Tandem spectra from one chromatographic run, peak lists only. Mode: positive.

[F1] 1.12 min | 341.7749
| Peak m/z | norm. int. |
| ---: | ---: |
| 126.867 | 4 |
| 128.865 | 9 |
| 132.959 | 3 |
| 142.861 | 8 |
| 144.860 | 18 |
| 160.871 | 6 |
| 162.870 | 10 |
| 178.883 | 37 |
| 180.881 | 58 |
| 190.787 | 4 |
| 190.876 | 4 |
| 200.873 | 29 |
| 206.878 | 9 |
| 208.876 | 20 |
| 210.857 | 7 |
| 214.889 | 68 |
| 216.872 | 3 |
| 224.872 | 12 |
| 228.868 | 31 |
| 231.892 | 7 |
| 242.884 | 100 |
| 244.818 | 8 |
| 256.899 | 4 |
| 259.886 | 12 |
| 260.895 | 7 |
| 275.802 | 3 |
| 288.809 | 5 |
| 293.810 | 7 |
| 300.889 | 6 |
| 310.878 | 4 |
| 310.920 | 7 |
| 310.954 | 5 |
| 318.864 | 3 |
| 318.899 | 9 |
| 339.733 | 3 |
| 341.774 | 11 |

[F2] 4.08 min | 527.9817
| Peak m/z | norm. int. |
| ---: | ---: |
| 128.865 | 4 |
| 160.112 | 3 |
| 172.112 | 3 |
| 174.128 | 3 |
| 220.133 | 2 |
| 222.033 | 2 |
| 234.034 | 2 |
| 235.886 | 2 |
| 236.050 | 8 |
| 238.044 | 6 |
| 238.069 | 7 |
| 240.063 | 9 |
| 245.906 | 6 |
| 248.959 | 3 |
| 255.045 | 2 |
| 269.908 | 3 |
| 282.057 | 11 |
| 284.053 | 10 |
| 299.969 | 3 |
| 301.985 | 6 |
| 304.001 | 4 |
| 305.981 | 7 |
| 317.981 | 2 |
| 318.965 | 2 |
| 319.996 | 3 |
| 336.974 | 10 |
| 343.959 | 4 |
| 345.974 | 12 |
| 347.991 | 20 |
| 361.970 | 3 |
| 363.985 | 24 |
| 366.002 | 5 |
| 373.971 | 2 |
| 391.980 | 100 |
| 409.991 | 47 |
| 437.991 | 4 |

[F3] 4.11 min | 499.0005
| Peak m/z | norm. int. |
| ---: | ---: |
| 128.865 | 5 |
| 160.112 | 4 |
| 172.112 | 5 |
| 174.128 | 5 |
| 180.881 | 3 |
| 190.786 | 3 |
| 220.134 | 5 |
| 226.046 | 4 |
| 235.886 | 3 |
| 236.050 | 10 |
| 238.046 | 4 |
| 238.066 | 8 |
| 240.063 | 9 |
| 245.907 | 7 |
| 248.958 | 4 |
| 269.907 | 6 |
| 282.055 | 10 |
| 284.053 | 11 |
| 301.985 | 9 |
| 304.003 | 3 |
| 305.983 | 3 |
| 336.976 | 9 |
| 339.778 | 3 |
| 343.960 | 4 |
| 345.975 | 14 |
| 347.990 | 23 |
| 361.969 | 6 |
| 363.986 | 26 |
| 366.001 | 10 |
| 389.966 | 4 |
| 391.981 | 100 |
| 409.991 | 38 |
| 411.966 | 4 |
| 425.907 | 3 |
| 433.006 | 3 |
| 493.722 | 3 |

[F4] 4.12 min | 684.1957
| Peak m/z | norm. int. |
| ---: | ---: |
| 81.985 | 2 |
| 91.956 | 3 |
| 109.966 | 4 |
| 119.086 | 3 |
| 150.969 | 6 |
| 163.976 | 10 |
| 177.993 | 4 |
| 184.018 | 15 |
| 185.039 | 3 |
| 187.978 | 3 |
| 189.992 | 3 |
| 198.033 | 2 |
| 199.042 | 6 |
| 212.050 | 2 |
| 227.013 | 6 |
| 229.028 | 12 |
| 241.029 | 6 |
| 243.030 | 13 |
| 248.130 | 3 |
| 256.039 | 25 |
| 266.139 | 30 |
| 268.040 | 8 |
| 268.156 | 6 |
| 270.055 | 56 |
| 274.051 | 4 |
| 282.055 | 4 |
| 284.071 | 9 |
| 285.079 | 5 |
| 287.033 | 2 |
| 300.040 | 3 |
| 312.068 | 3 |
| 312.144 | 39 |
| 328.061 | 18 |
| 329.068 | 64 |
| 330.076 | 21 |
| 374.066 | 100 |

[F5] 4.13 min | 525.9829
| Peak m/z | norm. int. |
| ---: | ---: |
| 126.866 | 3 |
| 160.112 | 3 |
| 172.112 | 3 |
| 174.128 | 5 |
| 199.919 | 2 |
| 220.134 | 3 |
| 222.033 | 4 |
| 224.049 | 4 |
| 234.034 | 4 |
| 236.049 | 15 |
| 238.065 | 18 |
| 243.909 | 6 |
| 246.961 | 3 |
| 254.060 | 5 |
| 255.045 | 2 |
| 267.910 | 5 |
| 280.038 | 3 |
| 282.055 | 22 |
| 297.971 | 3 |
| 299.987 | 8 |
| 302.002 | 4 |
| 303.982 | 5 |
| 315.982 | 3 |
| 316.967 | 3 |
| 317.999 | 3 |
| 334.977 | 10 |
| 341.961 | 4 |
| 343.977 | 12 |
| 345.992 | 17 |
| 359.974 | 3 |
| 361.987 | 23 |
| 364.003 | 4 |
| 389.982 | 100 |
| 407.993 | 45 |
| 431.010 | 2 |
| 435.990 | 4 |

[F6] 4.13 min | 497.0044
| Peak m/z | norm. int. |
| ---: | ---: |
| 95.086 | 3 |
| 126.867 | 4 |
| 131.087 | 2 |
| 172.112 | 5 |
| 174.128 | 3 |
| 199.920 | 4 |
| 220.134 | 5 |
| 222.034 | 4 |
| 224.049 | 4 |
| 233.889 | 3 |
| 234.035 | 3 |
| 236.050 | 18 |
| 238.065 | 16 |
| 243.909 | 8 |
| 246.961 | 6 |
| 252.044 | 3 |
| 254.059 | 4 |
| 267.908 | 5 |
| 269.063 | 2 |
| 276.973 | 2 |
| 280.039 | 6 |
| 282.054 | 25 |
| 299.988 | 5 |
| 302.002 | 5 |
| 303.982 | 5 |
| 315.979 | 3 |
| 334.975 | 9 |
| 343.975 | 12 |
| 345.992 | 21 |
| 359.975 | 3 |
| 361.988 | 26 |
| 364.003 | 8 |
| 387.968 | 3 |
| 389.982 | 100 |
| 407.993 | 44 |
| 431.003 | 4 |

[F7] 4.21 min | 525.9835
| Peak m/z | norm. int. |
| ---: | ---: |
| 126.867 | 3 |
| 172.112 | 3 |
| 174.128 | 3 |
| 180.881 | 3 |
| 199.919 | 2 |
| 220.133 | 3 |
| 222.034 | 4 |
| 224.050 | 4 |
| 233.888 | 3 |
| 234.034 | 4 |
| 236.050 | 18 |
| 238.065 | 16 |
| 243.908 | 7 |
| 246.959 | 2 |
| 252.044 | 2 |
| 254.060 | 6 |
| 255.044 | 3 |
| 267.909 | 3 |
| 276.970 | 2 |
| 282.055 | 22 |
| 297.971 | 3 |
| 299.987 | 8 |
| 302.002 | 4 |
| 303.982 | 4 |
| 317.997 | 3 |
| 334.976 | 9 |
| 341.775 | 3 |
| 341.961 | 4 |
| 343.977 | 12 |
| 345.992 | 17 |
| 359.972 | 3 |
| 361.987 | 29 |
| 364.002 | 5 |
| 389.982 | 100 |
| 407.993 | 42 |
| 435.989 | 4 |

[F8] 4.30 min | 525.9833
| Peak m/z | norm. int. |
| ---: | ---: |
| 126.867 | 3 |
| 142.861 | 3 |
| 144.859 | 3 |
| 174.127 | 4 |
| 178.883 | 3 |
| 180.881 | 7 |
| 220.133 | 3 |
| 222.034 | 7 |
| 224.050 | 4 |
| 234.034 | 4 |
| 236.050 | 14 |
| 238.065 | 17 |
| 243.909 | 9 |
| 254.061 | 3 |
| 267.909 | 5 |
| 282.055 | 24 |
| 297.970 | 4 |
| 299.988 | 7 |
| 302.003 | 6 |
| 303.982 | 3 |
| 315.986 | 3 |
| 317.997 | 3 |
| 334.977 | 13 |
| 341.776 | 5 |
| 341.961 | 6 |
| 343.975 | 12 |
| 345.992 | 16 |
| 357.792 | 3 |
| 359.972 | 4 |
| 361.987 | 27 |
| 364.003 | 7 |
| 389.931 | 5 |
| 389.982 | 100 |
| 407.993 | 44 |
| 431.011 | 3 |
| 435.989 | 3 |

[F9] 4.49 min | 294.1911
| Peak m/z | norm. int. |
| ---: | ---: |
| 79.956 | 51 |
| 81.954 | 52 |
| 97.967 | 25 |
| 99.965 | 29 |
| 101.060 | 5 |
| 103.956 | 15 |
| 105.954 | 16 |
| 121.966 | 64 |
| 123.965 | 62 |
| 128.865 | 100 |
| 130.863 | 5 |
| 138.970 | 7 |
| 144.860 | 51 |
| 145.891 | 8 |
| 146.875 | 6 |
| 161.095 | 5 |
| 162.870 | 15 |
| 163.902 | 10 |
| 169.891 | 18 |
| 180.881 | 97 |
| 182.879 | 5 |
| 187.902 | 52 |
| 203.897 | 34 |
| 207.868 | 10 |
| 208.876 | 52 |
| 217.852 | 7 |
| 218.871 | 5 |
| 222.891 | 6 |
| 231.891 | 65 |
| 235.863 | 10 |
| 251.881 | 9 |
| 252.865 | 12 |
| 253.879 | 7 |
| 269.892 | 5 |
| 270.874 | 16 |
| 271.889 | 6 |

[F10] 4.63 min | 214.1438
| Peak m/z | norm. int. |
| ---: | ---: |
| 90.948 | 27 |
| 113.964 | 9 |
| 131.950 | 6 |
| 149.961 | 100 |
| 167.972 | 17 |
| 172.977 | 45 |
| 190.988 | 4 |

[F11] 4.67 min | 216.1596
| Peak m/z | norm. int. |
| ---: | ---: |
| 90.948 | 14 |
| 90.977 | 10 |
| 103.086 | 4 |
| 103.093 | 4 |
| 113.964 | 25 |
| 115.960 | 100 |
| 132.958 | 16 |
| 133.961 | 10 |
| 133.970 | 59 |
| 149.961 | 7 |
| 150.969 | 5 |
| 172.977 | 27 |
| 174.974 | 24 |
| 175.029 | 12 |
| 188.084 | 5 |
| 191.971 | 5 |
| 192.972 | 10 |
| 193.039 | 5 |

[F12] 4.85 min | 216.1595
| Peak m/z | norm. int. |
| ---: | ---: |
| 90.948 | 9 |
| 90.978 | 6 |
| 95.012 | 4 |
| 95.047 | 4 |
| 113.964 | 24 |
| 115.960 | 100 |
| 123.081 | 6 |
| 132.959 | 13 |
| 133.961 | 8 |
| 133.970 | 48 |
| 149.961 | 9 |
| 150.969 | 6 |
| 172.965 | 5 |
| 172.976 | 20 |
| 174.973 | 24 |
| 175.030 | 9 |
| 192.974 | 9 |
| 192.987 | 4 |
| 193.004 | 5 |
| 193.022 | 5 |
| 193.039 | 9 |

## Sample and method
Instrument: Q Exactive
Sample: material: domoic acid standard; run type: standard
Data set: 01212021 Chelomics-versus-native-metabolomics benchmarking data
